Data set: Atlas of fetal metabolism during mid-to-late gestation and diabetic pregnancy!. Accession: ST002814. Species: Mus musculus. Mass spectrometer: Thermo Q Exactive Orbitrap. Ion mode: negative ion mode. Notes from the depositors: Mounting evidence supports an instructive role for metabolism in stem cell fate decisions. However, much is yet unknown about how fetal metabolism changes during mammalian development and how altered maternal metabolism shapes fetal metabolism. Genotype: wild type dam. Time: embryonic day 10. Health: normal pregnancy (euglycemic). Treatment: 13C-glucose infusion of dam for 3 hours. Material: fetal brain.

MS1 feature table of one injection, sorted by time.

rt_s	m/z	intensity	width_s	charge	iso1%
779	565.291	3.4e4	16	-	-
779	489.155	3.1e4	27	-	-
779	293.050	2.5e4	33	-	-
779	475.161	2.2e4	27	-	-
779	558.301	2.2e4	23	-	-
779	373.064	2.2e4	30	-	-
779	717.418	2.0e4	13	-	-
779	222.083	1.7e4	27	-	-
779	309.027	1.5e4	27	-	-
779	433.172	1.5e4	23	-	-
779	184.968	1.4e4	23	-	-
779	543.166	1.2e4	16	-	-
779	565.149	1.2e4	23	-	-
779	241.058	1.1e4	44	-	-
782	213.083	9.7e4	33	-	-
782	229.060	7.1e4	33	-	-
782	173.110	5.6e4	27	-	-
782	369.184	5.4e4	23	-	-
782	173.077	4.2e4	27	-	-
782	251.093	3.9e4	33	-	-
782	391.165	3.7e4	23	-	-
782	173.129	3.5e4	33	-	-
782	173.109	3.4e4	30	-	-
782	173.113	2.5e4	27	-	-
782	385.159	2.4e4	23	-	-
782	385.172	2.2e4	20	-	-
782	641.284	2.1e4	20	-	-
782	173.073	2.1e4	17	-	-
782	173.134	2.1e4	20	-	-
782	407.141	1.9e4	23	-	-
782	580.283	1.8e4	23	-	-
782	173.117	1.7e4	27	-	-
782	343.061	1.7e4	40	-	-
782	329.070	1.7e4	30	-	-
782	173.087	1.3e4	20	-	-
782	511.137	1.2e4	17	-	-
782	355.053	1.1e4	30	-	-
786	235.077	1.1e5	40	1	8
786	196.974	4.4e4	20	-	-
786	173.956	4.2e4	194	-	-
786	232.923	3.9e4	163	-	-
786	123.945	3.2e4	13	-	-
786	295.032	2.9e4	37	-	-
786	174.953	2.6e4	212	-	-
786	215.080	1.4e4	30	-	-
786	295.041	1.3e4	33	-	-
786	251.051	1.3e4	30	-	-
786	335.024	1.3e4	33	-	-
786	258.081	1.2e4	20	-	-
789	279.067	7.8e4	37	-	-
789	315.043	6.0e4	37	-	-
789	253.075	5.5e4	37	-	-
789	301.049	5.1e4	40	-	-
789	407.047	1.2e4	30	-	-
789	294.065	1.2e4	23	-	-
792	183.027	3.0e4	30	-	-
792	319.047	2.3e4	33	-	-
792	173.080	2.2e4	64	-	-
792	315.031	1.9e4	37	-	-
792	317.872	1.7e4	24	-	-
792	184.987	1.5e4	80	-	-
796	124.006	6.6e4	34	-	-
796	182.937	3.6e4	34	-	-
796	258.920	2.2e4	199	-	-
799	337.026	1.6e4	37	-	-
799	197.956	1.5e4	146	-	-
806	383.211	1.5e4	21	-	-
806	361.230	1.1e4	17	-	-
809	449.102	7.5e4	17	1	20
809	224.047	1.7e4	14	-	-
813	209.100	1.1e5	27	-	-
813	307.078	3.2e4	31	-	-
813	249.093	2.5e4	24	-	-
813	267.091	1.5e4	24	-	-
813	329.059	1.5e4	27	-	-
813	398.205	1.3e4	27	-	-
816	225.002	2.0e5	21	1	10
816	118.950	6.2e4	280	-	-
816	152.925	2.7e4	246	-	-
816	285.096	2.4e4	27	-	-
816	293.083	2.1e4	27	-	-
816	315.064	1.9e4	24	-	-
816	180.951	1.9e4	253	-	-
816	227.098	1.8e4	27	-	-
816	243.076	1.4e4	21	-	-
816	238.909	1.2e4	209	-	-
820	220.935	2.8e4	119	-	-
820	298.912	2.2e4	122	-	-
823	182.946	1.8e4	48	-	-
823	241.993	1.8e4	17	-	-
827	94.991	1.8e5	58	-	-
830	240.869	1.2e4	187	-	-
833	118.940	1.1e5	28	-	-
833	182.896	4.1e4	17	-	-
833	380.830	2.5e4	21	-	-
833	240.894	1.5e4	25	-	-
833	322.846	1.4e4	25	-	-
837	260.872	1.5e5	28	-	-
837	282.854	5.1e4	28	-	-
837	358.849	2.6e4	28	-	-
